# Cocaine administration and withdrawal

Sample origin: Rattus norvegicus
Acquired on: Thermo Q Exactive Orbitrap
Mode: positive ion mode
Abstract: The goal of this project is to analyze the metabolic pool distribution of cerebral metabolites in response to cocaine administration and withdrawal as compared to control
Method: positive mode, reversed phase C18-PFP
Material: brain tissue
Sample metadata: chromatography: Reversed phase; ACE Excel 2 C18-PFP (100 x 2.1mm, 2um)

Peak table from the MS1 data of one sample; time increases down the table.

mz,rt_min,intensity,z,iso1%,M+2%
304.1,5.34,1.9e5,1,24,-
542.3,5.35,2.1e5,1,32,-
542.4,5.36,2.6e5,1,26,-
450.2,5.37,1.6e7,1,25,5
433.1,5.37,4.2e6,1,26,5
455.4,5.37,2.2e6,1,28,5
492.1,5.37,1.7e5,1,45,-
368.1,5.40,2.3e5,1,28,-
87.2,5.40,4.1e5,-,-,-
494.3,5.40,3.2e5,1,28,9
714.2,5.42,3.3e5,1,45,16
318.2,5.42,2.5e5,1,31,-
544.4,5.43,2.4e5,1,14,-
502.3,5.44,2.2e5,1,29,-
399.3,5.45,3.3e5,1,39,-
520.4,5.45,2.5e5,-,-,-
394.1,5.46,1.0e6,1,24,-
478.3,5.46,2.9e5,1,28,-
522.3,5.46,1.4e7,1,28,6
505.1,5.46,3.4e6,1,28,6
527.5,5.46,2.7e6,1,28,6
504.5,5.47,4.4e5,-,-,-
370.1,5.48,1.1e6,1,25,5
375.4,5.48,3.3e5,1,32,-
346.1,5.51,7.5e5,1,23,-
480.2,5.51,2.5e5,-,-,-
351.4,5.51,2.4e5,1,28,-
642.3,5.52,1.9e5,1,29,18
496.4,5.52,4.0e5,1,30,10
396.1,5.54,2.2e6,1,23,4
401.3,5.54,7.2e5,1,23,4
778.5,5.54,2.5e5,1,39,-
379.3,5.54,1.9e5,-,-,-
777.5,5.54,1.7e5,-,-,-
522.4,5.55,1.1e6,1,32,-
544.4,5.55,5.3e5,1,28,-
594.3,5.56,1.1e7,1,31,7
599.5,5.56,2.5e6,1,36,8
577.2,5.56,1.3e6,1,35,9
480.3,5.56,8.4e5,1,22,8
320.2,5.56,5.6e5,1,22,-
576.6,5.56,3.3e5,-,-,-
502.3,5.56,2.6e5,1,36,-
325.3,5.56,2.6e5,1,24,-
959.2,5.56,2.3e5,1,47,-
303.4,5.56,2.0e5,1,29,-
372.2,5.56,1.4e6,1,20,6
377.4,5.56,4.9e5,1,25,-
422.2,5.58,2.3e5,1,35,-
718.3,5.58,2.1e5,1,47,25
427.4,5.58,2.1e5,1,27,-
296.2,5.58,3.1e5,1,27,-
301.3,5.58,1.8e5,1,28,-
456.2,5.60,8.7e5,1,31,8
461.4,5.60,2.5e5,1,38,15
398.2,5.63,1.6e5,1,32,-
351.3,5.63,2.9e5,1,34,-
346.2,5.63,2.8e5,1,28,-
666.3,5.64,4.6e6,1,35,9
671.6,5.64,1.7e6,1,45,11
649.2,5.64,5.3e5,1,45,12
353.3,5.65,3.4e5,1,29,-
348.1,5.66,5.8e5,1,24,-
322.2,5.66,5.0e5,1,26,4
327.3,5.66,3.9e5,1,25,-
305.3,5.66,2.6e5,1,29,-
373.5,5.68,2.5e5,-,-,-
374.1,5.69,3.7e6,1,21,4
379.3,5.69,1.6e6,1,24,6
736.0,5.69,1.1e6,1,13,4
357.2,5.69,6.8e5,1,22,-
733.5,5.69,3.8e5,-,-,-
538.2,5.69,1.6e5,1,39,27
744.3,5.70,1.9e5,1,52,21
331.3,5.70,1.6e5,-,-,-
348.2,5.71,5.6e5,1,24,-
353.3,5.71,4.4e5,1,22,-
738.4,5.73,1.9e6,1,39,10
743.7,5.73,2.2e5,-,-,-
378.4,5.74,5.5e5,-,-,-
300.2,5.76,1.8e5,1,23,-
324.2,5.76,1.6e5,-,-,-
716.3,5.82,2.0e5,1,39,-
610.2,5.82,4.9e5,1,39,16
810.4,5.84,4.1e5,1,49,17
414.3,5.84,2.9e5,-,-,-
608.4,5.86,2.5e5,-,-,-
609.5,5.86,1.6e5,-,-,-
619.3,5.86,1.6e5,1,54,-
391.1,5.86,4.9e5,1,26,21
413.4,5.86,2.4e5,-,-,-
381.4,5.87,9.9e5,1,26,4
359.2,5.87,2.4e5,1,23,-
371.1,5.87,1.8e5,1,28,-
376.1,5.88,1.3e6,1,24,-
388.0,5.88,4.6e5,1,22,-
375.5,5.88,2.3e5,-,-,-
160.9,5.88,1.8e5,1,10,-
738.5,5.89,2.5e5,-,-,-
660.2,5.90,3.2e5,1,42,14
417.4,5.94,5.0e5,1,27,-
811.0,5.95,9.1e6,1,44,11
810.1,5.95,1.9e6,-,-,-
808.7,5.95,4.0e5,-,-,-
395.2,5.96,1.2e7,1,24,4
623.5,5.96,3.2e6,-,-,-
624.5,5.96,2.4e6,1,64,-
394.6,5.96,2.2e6,-,-,-
808.4,5.96,7.5e5,-,-,-
803.0,5.96,6.5e5,-,-,-
411.8,5.96,5.8e5,1,18,-
818.6,5.96,4.8e5,-,-,-
620.7,5.96,4.1e5,1,61,-
619.5,5.96,4.0e5,-,-,-
153.2,5.96,3.7e5,1,12,-
265.0,5.96,3.6e5,1,20,-
454.0,5.96,2.9e5,1,41,10
185.1,5.96,2.6e5,-,-,-
410.5,5.96,2.4e5,-,-,-
805.0,5.97,1.8e7,1,66,16
802.5,5.97,2.5e5,-,-,-
897.1,5.97,2.5e5,1,45,-
426.5,5.97,2.4e5,-,-,-
427.4,5.97,2.2e5,1,40,23
819.3,5.97,1.8e5,1,62,-
603.3,5.97,1.6e5,-,-,-
411.2,5.98,6.7e5,-,-,-
503.2,5.98,2.8e5,1,52,-
426.3,5.98,2.3e5,-,-,-
505.3,5.98,2.0e5,1,47,-
204.7,5.99,8.1e5,-,-,-
206.6,5.99,5.0e5,1,22,-
330.7,5.99,3.9e5,1,17,-
172.9,6.00,9.4e5,-,-,-
174.9,6.00,4.8e5,-,-,-
328.7,6.00,4.6e5,1,32,-
326.7,6.00,3.4e5,-,-,-
177.0,6.00,3.3e5,1,7,-
332.7,6.00,1.7e5,1,25,-
208.7,6.00,2.6e5,-,-,-
328.8,6.00,2.6e5,-,-,-
161.0,6.00,1.7e5,-,-,-
608.3,6.09,2.5e5,1,47,-
636.2,6.11,4.1e5,1,41,-
282.7,6.22,1.8e5,-,-,-
642.2,6.22,1.6e5,1,40,17
186.9,6.22,1.6e5,-,-,-
87.2,6.25,4.3e5,1,7,-
139.1,6.25,2.7e5,-,-,-
204.8,6.25,1.9e5,-,-,-
153.0,6.25,1.7e5,-,-,-
181.0,6.26,4.3e5,-,-,-
198.8,6.26,1.9e5,-,-,-
181.9,6.28,2.8e5,1,19,18
145.2,6.29,4.1e5,-,-,-
180.3,6.29,1.8e5,-,-,-
195.2,6.30,2.5e5,-,-,-
125.1,6.30,2.3e5,1,10,-
195.8,6.31,9.1e5,1,16,-
96.8,6.33,5.6e5,1,3,-
